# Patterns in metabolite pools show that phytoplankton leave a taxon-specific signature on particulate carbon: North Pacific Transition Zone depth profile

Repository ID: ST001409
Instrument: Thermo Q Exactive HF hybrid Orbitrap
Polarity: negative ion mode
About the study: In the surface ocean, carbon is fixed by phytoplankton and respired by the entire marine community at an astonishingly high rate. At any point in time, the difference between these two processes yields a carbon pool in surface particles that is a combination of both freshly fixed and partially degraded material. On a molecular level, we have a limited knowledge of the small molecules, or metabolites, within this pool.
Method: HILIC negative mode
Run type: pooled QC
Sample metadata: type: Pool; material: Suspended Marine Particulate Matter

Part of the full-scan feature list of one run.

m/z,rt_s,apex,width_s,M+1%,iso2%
90.009,636,6.1e4,10,-,-
133.051,636,6.0e4,14,-,-
118.040,636,5.9e4,7,-,-
171.067,636,5.7e4,6,-,-
122.035,636,5.3e4,8,-,-
93.008,636,5.1e4,11,-,-
107.024,636,4.8e4,12,-,-
163.062,636,4.1e4,10,-,-
147.067,636,3.4e4,8,-,-
65.013,636,3.3e4,12,-,-
66.009,636,3.3e4,12,-,-
95.024,636,3.2e4,16,-,-
327.120,636,2.7e4,7,-,-
198.078,636,2.6e4,10,-,-
113.988,636,1.9e4,22,-,-
129.019,636,1.3e4,6,-,-
65.997,637,4.1e4,12,-,-
841.003,637,3.1e4,8,-,-
293.207,637,2.8e4,16,-,-
200.931,637,2.4e4,16,-,-
114.019,637,2.0e4,6,-,-
123.019,637,1.9e4,9,-,-
386.481,638,2.9e4,7,-,-
137.024,638,2.3e4,12,-,-
119.034,638,1.4e4,8,-,-
154.017,639,1.9e5,10,-,-
60.870,639,4.6e4,13,-,-
198.934,639,2.3e4,10,-,-
137.940,639,1.6e4,10,-,-
195.811,639,3.7e5,5,-,-
167.021,639,5.1e4,9,-,-
98.713,639,1.6e4,12,-,-
648.503,641,3.5e4,17,-,-
284.957,641,2.8e4,7,-,-
108.919,642,3.4e5,17,-,-
115.003,642,4.2e4,10,-,-
135.029,643,3.9e5,8,-,-
245.044,643,3.5e5,8,-,-
91.966,643,2.3e5,16,-,-
151.039,643,2.5e4,27,-,-
147.067,643,1.7e4,7,-,-
319.242,644,6.9e4,36,-,-
650.499,644,4.8e4,9,-,-
331.980,644,2.0e4,6,-,-
595.999,644,1.9e4,10,-,-
459.995,645,6.5e4,6,-,-
757.505,645,5.5e4,11,-,-
758.503,645,5.1e4,12,-,-
329.982,645,4.4e4,13,-,-
767.336,645,3.6e4,11,-,-
520.986,645,3.6e4,7,-,-
642.996,645,3.1e4,11,-,-
701.506,645,2.9e4,11,-,-
164.839,645,2.7e4,24,-,-
68.013,645,2.5e4,8,-,-
490.990,645,2.4e4,12,-,-
415.978,645,1.9e4,16,-,-
409.987,646,4.0e5,20,-,-
458.996,646,1.2e5,22,-,-
380.490,646,7.4e4,16,-,-
764.674,646,3.2e4,9,-,-
754.509,646,2.7e4,15,-,-
512.000,646,2.6e4,14,-,-
640.334,646,2.5e4,15,-,-
130.992,646,2.5e4,27,-,-
110.916,647,1.5e5,18,-,-
275.481,647,8.0e4,11,-,-
304.978,647,7.1e4,13,-,-
196.973,647,4.5e4,18,-,-
286.107,647,3.6e4,8,-,-
194.976,647,3.5e4,16,-,-
747.674,647,1.9e4,6,-,-
70.934,647,1.9e4,13,-,-
622.666,647,1.7e4,9,-,-
585.999,647,1.6e4,8,-,-
194.989,647,1.6e4,9,-,-
236.114,647,1.4e4,7,-,-
461.992,648,2.7e5,16,-,-
410.985,648,1.9e5,13,-,-
146.966,648,1.2e5,20,-,-
300.984,648,8.5e4,12,-,-
84.990,648,7.7e4,62,-,-
834.013,648,5.4e4,12,-,-
201.967,648,4.6e4,18,-,-
620.004,648,4.4e4,16,-,-
679.996,648,3.8e4,12,68,-
426.323,648,3.6e4,14,-,-
481.324,648,3.5e4,11,-,-
328.984,648,3.5e4,9,-,-
521.985,648,3.4e4,18,-,-
661.331,648,3.3e4,9,-,-
695.003,648,2.5e4,6,-,-
321.239,648,2.2e4,11,-,-
65.997,648,1.7e4,5,-,-
199.970,649,3.9e5,20,-,-
80.974,649,3.3e5,11,-,-
91.966,649,3.1e5,9,-,-
305.977,649,3.0e5,20,-,-
622.999,649,2.3e5,16,-,-
437.487,649,1.8e5,16,-,-
